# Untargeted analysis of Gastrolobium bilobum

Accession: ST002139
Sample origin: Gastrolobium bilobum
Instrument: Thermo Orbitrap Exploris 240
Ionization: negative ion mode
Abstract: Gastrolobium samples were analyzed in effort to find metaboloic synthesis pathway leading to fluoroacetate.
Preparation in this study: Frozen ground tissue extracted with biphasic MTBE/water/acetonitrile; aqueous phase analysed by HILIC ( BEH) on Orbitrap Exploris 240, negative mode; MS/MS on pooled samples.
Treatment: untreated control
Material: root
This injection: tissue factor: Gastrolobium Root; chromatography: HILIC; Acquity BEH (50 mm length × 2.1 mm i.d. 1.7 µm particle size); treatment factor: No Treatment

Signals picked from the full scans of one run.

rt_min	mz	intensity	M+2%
2.95	353.8489	7.5e4	-
2.95	174.8649	4.7e4	-
2.96	154.9742	4.5e5	-
2.96	210.9497	9.2e4	-
2.96	134.9879	5.0e4	-
2.96	128.9750	8.5e4	-
2.96	207.9762	1.6e5	-
2.96	228.9791	1.4e5	-
2.96	228.9820	6.6e4	-
2.97	93.0078	5.1e5	-
2.97	68.9960	2.1e5	-
2.97	196.8943	1.1e5	-
2.97	231.9552	7.0e4	-
2.97	307.8560	6.6e4	-
2.97	337.8610	6.1e4	-
2.97	199.8868	1.7e5	-
2.97	161.8845	8.4e4	-
2.97	207.9311	6.0e4	-
2.97	144.8944	4.2e4	-
2.97	224.9087	1.4e5	-
2.97	234.7614	5.0e4	-
2.97	232.9521	8.8e4	-
2.97	246.9878	6.7e4	-
2.97	232.9320	5.4e4	-
2.97	178.9728	4.6e4	-
2.98	197.8898	4.8e5	-
2.98	232.7638	6.9e4	-
2.98	258.9593	6.6e4	-
2.98	75.0087	2.6e5	-
2.98	346.9784	2.7e5	-
2.98	230.7664	5.3e4	-
2.98	90.0277	5.0e4	-
2.99	114.9898	5.1e4	-
2.99	108.9356	5.0e4	-
2.99	166.9937	1.6e5	-
2.99	153.9000	1.2e5	-
2.99	180.9789	5.2e4	-
3.00	210.9836	1.5e5	-
3.00	212.8817	7.8e4	-
3.00	340.8357	7.3e4	-
3.00	182.9990	2.0e5	-
3.00	163.9858	5.6e4	-
3.00	332.8697	6.3e4	-
3.00	376.8124	4.7e4	-
3.01	214.8799	1.1e5	-
3.01	80.0016	5.4e4	-
3.01	178.9574	5.5e4	-
3.01	138.9069	5.3e4	-
3.01	335.8911	4.7e4	-
3.01	155.8971	4.5e4	-
3.01	182.9988	2.2e5	-
3.01	113.9889	2.0e5	-
3.01	184.9928	1.8e5	-
3.01	91.0132	4.3e4	-
3.02	82.9719	5.5e4	-
3.02	191.0198	1.0e5	-
3.02	482.7891	8.4e4	-
3.02	234.7615	6.0e4	-
3.02	195.8945	5.7e4	-
3.02	180.8621	5.2e4	-
3.02	100.9049	5.0e4	-
3.03	229.0088	1.1e5	-
3.03	206.9790	5.0e4	-
3.03	174.8649	7.1e4	-
3.03	162.9869	4.8e4	-
3.03	87.0087	2.1e5	-
3.03	404.8461	1.3e5	-
3.03	386.8412	2.3e5	-
3.03	246.9876	6.0e4	-
3.03	275.9061	4.4e4	-
3.04	182.9681	4.5e4	-
3.04	182.9987	2.0e5	-
3.04	310.8874	4.4e4	-
3.04	96.0203	4.8e4	-
3.04	207.9311	4.5e4	-
3.05	227.0603	4.1e5	-
3.05	227.0523	3.7e5	-
3.05	135.0425	6.2e4	-
3.05	297.9849	7.8e4	-
3.05	342.8247	5.1e4	-
3.05	244.9854	1.1e5	-
3.05	476.7759	5.9e4	-
3.06	242.8999	6.8e4	-
3.06	146.0346	5.9e4	-
3.06	187.8610	2.9e5	-
3.06	126.8810	1.1e5	-
3.06	229.0085	9.0e4	-
3.06	168.8364	5.2e4	-
3.06	202.0726	4.6e4	-
3.07	80.0016	5.8e4	-
3.07	164.9283	4.5e4	-
3.08	248.8871	6.6e4	-
3.08	210.8841	8.9e4	-
3.08	182.9981	2.3e5	-
3.08	456.8615	6.9e4	-
3.09	229.0084	1.0e5	-
3.09	410.8121	6.2e4	-
3.09	189.8581	2.1e5	-
3.09	170.8333	6.3e4	-
3.09	82.9719	5.5e4	-
3.09	225.8973	4.4e4	-
3.09	236.8304	4.4e4	-
3.09	182.9990	1.8e5	-
3.09	230.7664	5.1e4	-
3.10	275.8797	4.9e4	-
3.10	338.8592	4.6e4	-
3.10	112.9906	5.4e4	-
3.11	75.0087	1.9e5	-
3.11	87.0087	1.8e5	-
3.11	182.9713	5.0e4	-
3.11	191.8552	4.6e4	-
3.12	229.0088	1.1e5	-
3.12	234.7615	5.7e4	-
3.12	182.9992	2.0e5	-
3.12	264.8819	8.0e4	-
3.12	462.8782	4.2e4	-
3.13	310.9310	7.3e4	-
3.13	540.8207	5.2e4	-
3.13	408.8229	8.1e4	-
3.13	378.9179	4.6e4	-
3.13	161.0455	4.5e4	-
3.13	154.9743	4.4e4	-
3.13	316.8746	5.6e4	-
3.14	472.8336	1.2e5	-
3.14	273.0204	5.2e4	-
3.14	183.0024	6.8e4	-
3.14	135.0425	4.8e4	-
3.14	285.9085	4.3e4	-
3.15	236.8304	6.0e4	-
3.15	456.8614	5.5e4	-
3.15	226.8012	7.4e4	-
3.15	93.0079	5.2e5	-
3.15	163.9858	6.1e4	-
3.15	191.9322	5.2e4	-
3.15	540.8212	5.1e4	-
3.16	182.9778	1.8e5	-
3.16	228.9823	6.8e4	-
3.16	182.9986	1.5e5	-
3.17	229.0078	8.3e4	-
3.17	116.9286	7.5e4	-
3.17	146.9233	4.6e4	-
3.17	220.9625	4.3e4	-
3.17	227.0539	6.6e4	-
3.18	182.9990	1.6e5	-
3.18	96.0203	4.4e4	-
3.18	376.8124	4.8e4	-
3.19	332.8694	8.5e4	-
3.19	194.9244	4.2e4	-
3.19	229.0086	9.2e4	-
3.19	161.0456	4.9e4	-
3.19	135.0425	4.8e4	-
3.19	82.9719	6.2e4	-
3.20	344.9790	8.8e4	-
3.20	203.0739	4.5e4	-
3.20	82.0285	4.3e4	-
3.20	79.0176	6.2e4	-
3.20	160.8420	2.5e5	-
3.21	462.8782	4.8e4	-
3.21	155.8742	1.0e5	-
3.21	229.0088	9.0e4	-
3.21	158.9786	4.6e4	-
3.22	258.9159	3.6e5	-
3.22	326.9034	2.9e5	-
3.22	183.0030	6.6e4	-
3.23	194.9887	6.1e4	-
3.23	400.8567	5.7e4	-
3.24	540.8212	4.5e4	-
3.24	394.8907	1.8e5	-
3.24	182.9987	1.4e5	-
3.24	236.8304	5.2e4	-
3.24	161.0456	4.8e4	-
3.25	182.9986	1.3e5	-
3.25	164.8362	1.1e5	-
3.26	157.8719	7.4e4	-
3.27	68.9959	1.7e5	-
3.28	164.9570	1.1e5	-
3.28	224.8035	1.1e5	-
3.28	316.8746	7.2e4	-
3.28	162.8391	2.8e5	-
3.29	75.0087	1.9e5	-
3.29	79.0176	4.5e4	-
3.29	378.9183	4.4e4	-
3.30	285.9086	4.5e4	-
3.30	210.8842	4.3e4	-
3.30	96.0203	4.3e4	-
3.30	232.9445	7.6e4	-
3.31	160.0377	4.4e4	-
3.31	182.9782	1.2e5	-
3.31	119.9470	8.0e4	-
3.32	174.0020	4.8e4	-
3.32	132.9918	5.3e5	-
3.32	182.9993	1.2e5	-
3.32	183.0038	5.1e4	-
3.32	82.9719	5.1e4	-
3.33	384.8620	5.8e4	-
3.33	135.0425	4.3e4	-
3.33	102.9568	1.0e5	-
3.33	202.0740	5.2e4	-
3.33	84.9907	4.7e4	-
3.33	275.9061	5.0e4	-
3.33	238.8702	4.8e4	-
3.34	254.9265	5.3e4	-
3.35	181.9472	4.2e4	-
3.35	163.0248	4.2e4	-
3.35	197.9632	5.0e5	-
3.35	306.9193	5.0e4	-
3.35	119.9470	8.7e4	-
3.36	247.9600	1.4e5	-
3.36	384.9355	5.7e4	-
3.36	68.9958	1.5e5	-
3.37	112.9908	4.8e4	-
3.37	144.9918	4.8e4	-
3.38	248.9605	2.3e5	-
3.38	162.8934	4.2e4	-
3.39	100.9336	5.4e5	-
3.39	129.9758	2.0e5	-
3.39	212.9791	1.5e5	-
3.39	343.8936	5.3e4	-
3.40	170.8333	7.8e4	-
3.40	182.9777	8.4e4	-
3.40	240.8708	5.6e4	-
3.40	57.9757	4.3e4	-
3.40	316.9480	1.3e5	-
3.41	68.9957	1.3e5	-
3.41	227.0549	5.6e4	-
3.41	119.9470	8.5e4	-
3.41	196.9019	5.1e4	-
3.41	168.8363	5.1e4	-
3.42	182.9777	6.7e4	-
3.42	172.8305	5.1e4	-
3.42	68.9957	1.3e5	-
3.42	101.9809	6.4e4	-
3.42	79.0176	5.8e4	-
3.42	190.8884	4.5e4	-
3.42	168.9894	8.1e4	-
3.42	333.9382	4.9e4	-
3.43	68.9957	1.2e5	-
3.43	93.0079	4.6e5	-
3.43	195.9058	8.2e4	-
3.43	174.9263	5.2e4	-
3.43	367.9066	5.0e4	-
3.43	237.8713	4.3e4	-
3.43	104.9538	5.1e4	-
3.44	171.9469	2.1e5	-
3.44	135.0425	4.3e4	-
3.44	396.8912	6.2e4	-
3.44	68.9958	1.4e5	-
3.44	101.9414	7.2e4	-
3.45	194.9058	4.0e5	-
3.45	126.9050	1.1e5	-
3.45	238.9317	5.8e4	-
3.45	177.9031	1.1e5	-
3.45	173.9262	3.7e5	-
3.45	129.9364	1.6e5	-
3.45	163.8974	1.2e5	-
3.46	213.8798	2.8e5	-
3.46	215.8767	1.2e5	-
3.46	383.1895	4.9e4	-
3.46	223.9086	7.0e4	-
3.47	273.8911	7.2e4	-
3.47	252.9034	5.5e4	-
3.47	355.1584	4.9e4	-
3.47	89.0244	5.5e5	-
3.47	101.9337	4.5e5	-
3.47	119.9076	5.7e4	-
3.47	147.9271	5.0e4	-
3.48	265.9506	4.2e4	-
3.48	315.8334	4.4e4	-
3.49	227.0598	5.6e4	-
3.49	101.9337	5.0e5	-
3.49	68.9957	1.0e5	-
3.49	345.8939	4.6e4	-
3.50	328.9038	1.2e5	-
3.50	259.8162	5.2e4	-
3.51	173.8288	5.0e4	-
3.51	93.0079	4.0e5	-
3.51	318.7374	6.4e4	-
3.51	202.9063	4.4e4	-
3.52	227.0562	5.7e4	-
3.52	330.8987	4.7e4	-
3.52	174.8871	5.3e4	-
3.52	230.9012	4.6e4	-
3.52	169.8340	3.1e5	-
3.53	167.8367	2.7e5	-
3.53	316.7391	1.4e5	-
3.53	201.9061	2.9e5	-
3.53	129.9758	1.0e5	-
3.53	280.8983	5.6e4	-
3.53	294.8966	4.4e4	-
3.54	255.8222	1.3e5	-
3.54	184.9159	8.9e4	-
3.54	160.9355	7.0e4	-
3.54	332.8466	4.5e4	-
3.54	144.9159	4.5e4	-
3.54	89.0244	4.9e5	-
3.54	68.9958	9.4e4	-
3.54	189.8615	7.3e4	-
3.55	316.9093	6.5e4	-
3.55	171.8315	2.0e5	-
3.55	198.8506	5.1e4	-
3.55	153.8686	1.7e5	-
3.55	218.8765	1.1e5	-
3.55	93.0079	3.8e5	-
3.55	142.9290	3.3e5	-
3.55	155.8657	1.2e5	-
3.56	260.9163	1.6e5	-
3.56	257.8191	1.3e5	-
3.56	115.9207	3.5e5	-
3.56	216.8804	1.8e5	-
3.57	117.9287	1.9e5	-
3.57	218.8488	5.4e4	-
3.57	114.9340	9.2e4	-
3.57	227.0588	5.8e4	-
3.57	250.8875	4.3e4	-
3.57	227.0541	4.5e4	-
3.57	195.8110	7.6e4	-
3.57	277.9064	5.9e4	-
3.57	100.9379	5.4e4	-
3.57	247.8922	5.4e4	-
3.57	144.9158	4.7e4	-
3.57	182.9001	4.6e4	-
3.57	256.8463	1.3e5	-
3.57	197.8080	1.1e5	-
3.57	100.9290	5.0e4	-
3.58	199.8050	5.8e4	-
3.58	194.8557	1.5e5	-
3.58	191.8580	5.3e4	-
3.58	83.9310	4.5e4	-
3.58	93.0079	3.8e5	-
3.58	115.9207	3.7e5	-
3.60	90.9998	2.5e5	-
3.60	130.9396	5.6e4	-
3.60	144.9307	5.8e4	-
3.60	66.0098	8.7e4	-
3.61	100.9292	5.5e4	-
3.61	227.0538	5.5e4	-
3.61	390.8419	4.3e4	-
3.62	100.9378	5.8e4	-
3.62	115.9207	4.5e5	-
3.63	144.9158	6.0e4	-
3.63	332.8465	4.3e4	-
3.63	144.9305	5.6e4	-
3.63	79.0176	5.0e4	-
3.64	144.9157	6.2e4	-
3.64	188.9418	4.3e4	-
3.65	100.9380	6.5e4	-
3.66	80.0016	5.6e4	-
3.66	100.9292	6.6e4	-
3.66	344.8514	5.0e4	-
3.66	90.9998	2.3e5	-
3.66	144.9159	6.5e4	-
3.66	293.1761	4.8e4	-
3.67	325.8832	5.0e4	-
3.67	130.9397	8.7e4	-
3.68	230.9013	4.9e4	-
3.68	360.8416	4.7e4	-
3.68	117.9287	1.9e5	-
3.68	142.9290	4.3e5	-
3.69	144.9293	4.7e4	-
3.69	386.7667	4.6e4	-
3.69	144.9158	6.1e4	-
3.70	142.9290	5.3e5	-
3.70	89.0244	3.4e5	-
3.70	100.9291	6.1e4	-
3.70	144.9307	6.6e4	-
3.70	309.8445	4.8e4	-
3.71	91.0073	2.5e5	-
3.71	99.9261	1.2e5	-
3.71	96.0203	4.8e4	-
3.71	90.9998	2.2e5	-
3.71	200.8541	5.3e4	-
3.71	68.9958	7.9e4	-
3.72	108.9356	4.2e4	-
3.72	100.9294	6.1e4	-
3.72	344.8512	4.2e4	-
3.72	89.0244	3.3e5	-
3.72	90.9956	4.2e4	-
3.73	144.9158	6.5e4	-
3.73	341.8386	4.4e4	-
3.74	144.9307	7.1e4	-
3.74	200.8520	6.0e4	-
3.74	238.8154	4.3e4	-
3.74	100.9290	6.2e4	-
3.75	293.1763	4.5e4	-
3.75	130.9396	6.7e4	-
3.76	200.8529	6.3e4	-
3.76	100.9291	7.7e4	-
3.77	298.8073	4.2e4	-
3.77	509.7974	4.3e4	-
3.79	176.8592	4.8e4	-
